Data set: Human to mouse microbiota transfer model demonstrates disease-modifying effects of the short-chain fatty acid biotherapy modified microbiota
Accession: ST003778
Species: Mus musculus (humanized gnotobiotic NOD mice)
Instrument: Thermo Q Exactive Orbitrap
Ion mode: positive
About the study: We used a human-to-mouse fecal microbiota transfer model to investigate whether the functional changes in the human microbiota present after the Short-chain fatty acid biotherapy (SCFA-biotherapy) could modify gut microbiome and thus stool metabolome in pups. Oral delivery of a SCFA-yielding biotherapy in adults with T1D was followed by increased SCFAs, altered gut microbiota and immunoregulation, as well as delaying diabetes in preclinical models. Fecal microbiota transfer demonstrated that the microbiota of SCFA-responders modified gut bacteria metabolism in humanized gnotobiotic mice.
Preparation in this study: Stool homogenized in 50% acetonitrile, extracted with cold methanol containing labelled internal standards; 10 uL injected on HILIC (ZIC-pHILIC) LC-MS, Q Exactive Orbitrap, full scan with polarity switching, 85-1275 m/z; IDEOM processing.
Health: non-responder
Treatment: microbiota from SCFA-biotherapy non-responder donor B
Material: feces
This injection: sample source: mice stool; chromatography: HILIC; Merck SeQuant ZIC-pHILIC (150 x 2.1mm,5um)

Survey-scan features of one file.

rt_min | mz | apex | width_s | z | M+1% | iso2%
4.64 | 518.350 | 1.9e6 | 26 | - | - | -
4.64 | 364.139 | 1.1e6 | 21 | - | - | -
4.64 | 434.182 | 1.1e6 | 22 | - | - | -
4.64 | 599.403 | 1.1e6 | 5 | - | - | -
4.66 | 621.313 | 4.8e6 | 41 | 1 | 43 | -
4.66 | 402.286 | 4.0e6 | 6 | - | - | -
4.66 | 448.281 | 2.9e6 | 16 | - | - | -
4.66 | 510.328 | 2.4e6 | 14 | 1 | 29 | -
4.67 | 405.218 | 5.1e6 | 9 | 1 | 23 | -
4.67 | 309.207 | 4.2e6 | 27 | 1 | 22 | -
4.67 | 542.272 | 4.1e6 | 7 | 1 | 56 | -
4.67 | 436.269 | 3.3e6 | 6 | 1 | 27 | -
4.67 | 547.309 | 3.2e6 | 5 | 1 | 31 | -
4.67 | 466.292 | 2.9e6 | 5 | 1 | 29 | -
4.67 | 450.297 | 2.8e6 | 5 | - | - | -
4.67 | 446.275 | 2.5e6 | 7 | - | - | -
4.67 | 458.276 | 2.0e6 | 6 | - | - | -
4.67 | 400.270 | 1.9e6 | 7 | - | - | -
4.67 | 607.314 | 1.9e6 | 10 | - | - | -
4.67 | 411.238 | 1.6e6 | 62 | - | - | -
4.67 | 251.165 | 1.5e6 | 26 | - | - | -
4.67 | 423.274 | 1.5e6 | 6 | - | - | -
4.67 | 635.340 | 1.5e6 | 5 | - | - | -
4.67 | 504.293 | 1.5e6 | 15 | - | - | -
4.67 | 539.344 | 1.4e6 | 10 | - | - | -
4.67 | 334.178 | 1.4e6 | 6 | - | - | -
4.67 | 403.255 | 1.3e6 | 5 | - | - | -
4.67 | 672.382 | 1.3e6 | 5 | - | - | -
4.67 | 444.260 | 1.3e6 | 28 | - | - | -
4.67 | 333.156 | 1.1e6 | 8 | - | - | -
4.69 | 541.266 | 4.3e6 | 6 | - | - | -
4.69 | 434.257 | 4.2e6 | 5 | 1 | 21 | -
4.69 | 545.292 | 2.7e6 | 5 | - | - | -
4.69 | 484.303 | 2.7e6 | 5 | - | - | -
4.69 | 347.243 | 2.7e6 | 7 | - | - | -
4.69 | 587.332 | 2.3e6 | 5 | - | - | -
4.69 | 407.239 | 2.0e6 | 5 | - | - | -
4.69 | 412.241 | 2.0e6 | 36 | - | - | -
4.69 | 349.259 | 1.9e6 | 5 | - | - | -
4.69 | 364.270 | 1.9e6 | 8 | - | - | -
4.69 | 496.305 | 1.6e6 | 5 | - | - | -
4.69 | 292.212 | 1.5e6 | 8 | - | - | -
4.69 | 350.172 | 1.5e6 | 15 | - | - | -
4.69 | 404.211 | 1.3e6 | 11 | - | - | -
4.69 | 433.269 | 1.3e6 | 8 | - | - | -
4.69 | 329.232 | 1.3e6 | 48 | - | - | -
4.69 | 338.173 | 1.2e6 | 4 | - | - | -
4.69 | 605.340 | 1.2e6 | 6 | - | - | -
4.69 | 555.341 | 1.1e6 | 5 | - | - | -
4.69 | 239.165 | 1.1e6 | 24 | - | - | -
4.70 | 549.293 | 5.5e6 | 7 | - | - | -
4.70 | 325.201 | 1.5e6 | 8 | - | - | -
4.70 | 573.325 | 1.3e6 | 5 | - | - | -
4.72 | 699.352 | 1.1e6 | 5 | - | - | -
4.75 | 987.484 | 1.2e6 | 9 | 2 | 86 | -
4.77 | 245.227 | 2.2e6 | 17 | - | - | -
4.77 | 299.259 | 1.3e6 | 11 | - | - | -
4.78 | 357.301 | 4.1e6 | 15 | 1 | 26 | -
4.78 | 473.363 | 1.6e6 | 15 | - | - | -
4.78 | 310.275 | 1.0e6 | 34 | - | - | -
4.80 | 195.123 | 1.3e6 | 18 | - | - | -
4.81 | 736.589 | 1.1e6 | 14 | - | - | -
4.81 | 735.581 | 1.1e6 | 13 | - | - | -
4.81 | 283.283 | 1.1e6 | 15 | - | - | -
4.84 | 377.267 | 3.1e6 | 13 | 1 | 29 | -
4.86 | 439.358 | 4.9e6 | 15 | 1 | 34 | -
4.86 | 457.368 | 4.4e6 | 15 | - | - | -
4.86 | 455.352 | 2.8e6 | 15 | - | - | -
4.86 | 586.342 | 1.7e6 | 43 | - | - | -
4.86 | 417.203 | 1.2e6 | 17 | - | - | -
4.86 | 550.341 | 1.1e6 | 15 | - | - | -
4.89 | 590.323 | 1.3e6 | 17 | - | - | -
4.90 | 734.574 | 1.4e6 | 13 | - | - | -
4.93 | 424.307 | 4.7e6 | 12 | - | - | -
4.93 | 355.265 | 1.9e6 | 12 | 1 | 33 | -
4.93 | 431.280 | 1.1e6 | 8 | - | - | -
4.95 | 373.275 | 3.5e6 | 8 | - | - | -
4.95 | 232.097 | 2.3e6 | 36 | - | - | -
4.95 | 316.224 | 2.3e6 | 10 | - | - | -
4.95 | 520.281 | 1.2e6 | 38 | - | - | -
4.95 | 661.306 | 1.1e6 | 11 | - | - | -
4.96 | 246.190 | 2.0e6 | 16 | - | - | -
4.96 | 547.307 | 1.9e6 | 10 | - | - | -
4.96 | 366.203 | 1.4e6 | 14 | - | - | -
4.96 | 402.249 | 1.3e6 | 15 | - | - | -
4.96 | 257.175 | 1.2e6 | 12 | - | - | -
4.96 | 589.290 | 1.2e6 | 6 | - | - | -
4.98 | 265.155 | 5.2e6 | 21 | - | - | -
4.98 | 291.196 | 2.6e6 | 14 | - | - | -
4.98 | 434.256 | 2.6e6 | 7 | - | - | -
4.98 | 446.276 | 2.3e6 | 7 | - | - | -
4.98 | 466.292 | 2.2e6 | 7 | - | - | -
4.98 | 429.237 | 2.1e6 | 10 | - | - | -
4.98 | 328.223 | 1.9e6 | 12 | - | - | -
4.98 | 407.239 | 1.9e6 | 12 | - | - | -
4.98 | 362.172 | 1.8e6 | 10 | - | - | -
4.98 | 400.270 | 1.7e6 | 9 | - | - | -
4.98 | 337.176 | 1.5e6 | 26 | - | - | -
4.98 | 573.324 | 1.4e6 | 9 | - | - | -
4.98 | 349.259 | 1.4e6 | 9 | - | - | -
